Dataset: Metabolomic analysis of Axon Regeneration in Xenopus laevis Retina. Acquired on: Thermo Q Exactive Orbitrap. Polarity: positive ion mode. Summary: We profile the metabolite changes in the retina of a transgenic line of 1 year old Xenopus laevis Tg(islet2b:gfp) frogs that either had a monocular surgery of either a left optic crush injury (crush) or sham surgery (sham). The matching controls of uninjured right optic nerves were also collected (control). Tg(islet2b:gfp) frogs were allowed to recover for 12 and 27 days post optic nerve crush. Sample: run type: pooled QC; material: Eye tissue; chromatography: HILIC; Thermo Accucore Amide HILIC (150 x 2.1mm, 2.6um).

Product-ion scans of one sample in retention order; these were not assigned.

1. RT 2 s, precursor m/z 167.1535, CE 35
m/z:
75.0137 80.9575 81.0097 81.0596 131.1199 167.1537
RA:
3 3 3 4 3 100

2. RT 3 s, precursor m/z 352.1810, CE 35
m/z:
74.0969 279.0922
RA:
99 100

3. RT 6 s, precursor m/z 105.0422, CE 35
m/z:
54.9539 60.0813 61.0785 61.0847 67.0025 93.9304
RA:
18 49 20 100 15 18

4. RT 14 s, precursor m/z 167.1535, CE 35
m/z:
73.0866 91.8612 91.8638 120.0145 167.1538
RA:
3 5 7 3 100

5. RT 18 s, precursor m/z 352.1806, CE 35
m/z:
54.9476 61.8868 61.9274 62.0744 74.0969 81.0859 91.8609 91.8642 93.9633 101.0639 135.1607 159.1234 201.0452 219.0560 227.8707 235.0915 236.0482 248.2471 268.9421 276.8515 279.0923 322.3432 324.3423
RA:
4 4 4 4 100 3 3 3 4 4 3 3 4 12 3 3 3 3 3 3 68 4 5

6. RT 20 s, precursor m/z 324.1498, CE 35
m/z:
91.8626 122.0236 130.9345 166.1899 196.1699 219.0563 222.1149 253.8504 279.0923 296.1457 311.0619
RA:
11 3 4 3 3 15 3 3 100 4 3

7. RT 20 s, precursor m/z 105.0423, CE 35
m/z:
60.0814 61.0847 64.0163
RA:
73 100 14

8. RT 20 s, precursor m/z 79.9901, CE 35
m/z:
53.6244 53.8053 54.9446 62.0259 62.8534 70.5935
RA:
55 55 65 97 65 100

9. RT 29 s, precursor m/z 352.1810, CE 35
m/z:
74.0969 91.8635 219.0565 279.0922
RA:
100 4 8 86

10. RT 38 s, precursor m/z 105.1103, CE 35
m/z:
58.0071 61.0847 81.0257 84.9815 98.8836 105.1104
RA:
3 4 3 3 3 100

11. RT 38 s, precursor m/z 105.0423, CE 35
m/z:
60.0814 61.0847 61.0861 62.0676 64.0163 93.9381 102.9516
RA:
53 100 23 29 25 24 26

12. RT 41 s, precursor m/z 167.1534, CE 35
m/z:
62.0583 78.9630 80.8790 110.1494 139.1227 167.1538
RA:
4 4 5 4 5 100

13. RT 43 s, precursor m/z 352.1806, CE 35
m/z:
74.0969 201.0459 219.0563 279.0923
RA:
100 4 16 65

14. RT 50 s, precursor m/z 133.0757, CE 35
m/z:
54.9584 64.1053 70.5928 70.6103 76.2002 87.7134 87.7155 110.2718 133.0757
RA:
1 1 1 1 1 1 2 1 100

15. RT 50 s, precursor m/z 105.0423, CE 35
m/z:
60.0814 61.0847 64.0164
RA:
96 100 70

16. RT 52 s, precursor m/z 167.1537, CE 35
m/z:
81.0560 91.8628 93.8693 93.9304 113.9312 131.0010 131.1373 167.1539
RA:
8 12 7 6 5 6 6 100

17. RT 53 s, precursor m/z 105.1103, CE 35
m/z:
50.0009 60.0814 61.0846 97.9643 105.1104
RA:
3 3 9 4 100

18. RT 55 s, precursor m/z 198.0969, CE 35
m/z:
59.9468 61.9418 75.0300 91.8633 108.0008 122.9750 133.9390 135.9083 140.0724 149.0906 198.0974
RA:
16 13 14 51 12 13 12 13 37 14 100

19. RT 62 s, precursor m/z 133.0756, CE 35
m/z:
54.9594 62.0359 62.0443 71.0162 77.9172 95.0441 133.0757
RA:
1 1 1 1 1 1 100

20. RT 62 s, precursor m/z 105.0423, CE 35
m/z:
59.0691 60.0814 61.0848 64.0164
RA:
11 71 100 34

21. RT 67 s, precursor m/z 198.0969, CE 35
m/z:
54.9742 94.1167 109.0955 140.0725 155.0476 198.0971
RA:
11 10 9 26 10 100

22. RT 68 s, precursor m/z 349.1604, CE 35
m/z:
55.0600 55.0613 62.0496 64.0090 66.0163 89.0015 93.9649 101.9457 107.9775 158.8694 158.9451 196.0417 247.9189 349.1617
RA:
60 73 66 55 55 78 100 58 59 84 72 77 83 78

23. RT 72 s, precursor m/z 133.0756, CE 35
m/z:
54.9520 54.9571 62.0422 81.0376 91.8619 123.0320 133.0757
RA:
1 1 1 1 1 1 100

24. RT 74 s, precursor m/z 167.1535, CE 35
m/z:
55.0115 62.0287 62.9477 67.9716 81.0806 91.8627 111.0911 131.1703 167.1539
RA:
6 7 6 6 7 8 7 7 100

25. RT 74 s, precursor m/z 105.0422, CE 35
m/z:
60.0814 61.0847 80.8827 90.9504 91.8625 102.0240
RA:
70 100 33 32 93 30

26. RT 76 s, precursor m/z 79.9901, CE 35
m/z:
51.5590 52.4370 53.5576 54.3891 55.0887 58.1395 70.6829 71.3891 75.4460
RA:
75 81 80 83 77 100 95 93 96

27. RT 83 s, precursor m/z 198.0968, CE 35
m/z:
50.9516 54.9108 62.0517 65.8893 91.8632 140.0725 154.1070 182.0704 183.0779 196.1773 198.0971
RA:
2 2 2 2 7 16 2 5 3 2 100

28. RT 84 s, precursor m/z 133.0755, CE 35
m/z:
91.8635 94.0768 123.0598 133.0757
RA:
1 1 1 100

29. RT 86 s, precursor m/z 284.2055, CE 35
m/z:
57.0705 60.0814 71.0860 85.1015 239.1477
RA:
21 100 11 6 7

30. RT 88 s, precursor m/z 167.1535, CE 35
m/z:
50.0238 50.9154 54.0810 54.0823 91.8623 134.9984 167.1537
RA:
7 6 7 7 31 8 100

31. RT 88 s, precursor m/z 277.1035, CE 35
m/z:
59.0163 62.0363 81.0606 171.0713 248.1966 260.7151 277.1015
RA:
12 15 14 15 16 16 100

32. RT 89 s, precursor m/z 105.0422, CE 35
m/z:
52.0050 61.0848 62.0764 77.1050 89.1206 99.9886
RA:
53 100 73 65 62 71

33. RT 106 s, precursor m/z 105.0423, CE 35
m/z:
50.9654 54.9720 60.0799 60.0814 61.0847 64.0163 91.8628
RA:
16 17 18 71 100 22 56

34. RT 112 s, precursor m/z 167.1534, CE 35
m/z:
50.0351 54.0140 71.0731 91.8629 139.1752 167.1538
RA:
9 9 10 46 11 100

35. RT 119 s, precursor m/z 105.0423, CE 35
m/z:
54.9660 60.0814 61.0847 64.0163 67.0668 73.0534 73.9359 81.0515 94.0064 94.0520
RA:
45 98 100 64 42 45 44 54 44 51

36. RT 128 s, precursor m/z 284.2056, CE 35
m/z:
57.0705 60.0814 71.0860 239.1481
RA:
18 100 14 16

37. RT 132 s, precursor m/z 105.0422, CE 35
m/z:
59.0691 60.0814 61.0847 64.0163
RA:
9 76 100 43

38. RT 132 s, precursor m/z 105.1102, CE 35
m/z:
60.0814 61.0847 77.9564 91.8620 105.1104
RA:
7 7 3 6 100

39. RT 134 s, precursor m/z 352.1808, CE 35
m/z:
61.9848 74.0969 91.8632 148.0117 158.8591 247.7802 279.0926
RA:
7 100 31 8 10 8 61

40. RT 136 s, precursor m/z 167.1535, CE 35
m/z:
51.8936 54.9529 55.0277 59.9525 75.8967 80.0464 91.8635 126.1103 131.0535 142.1032 147.0927 158.8081 167.1537
RA:
1 1 1 1 1 1 2 1 1 1 1 1 100
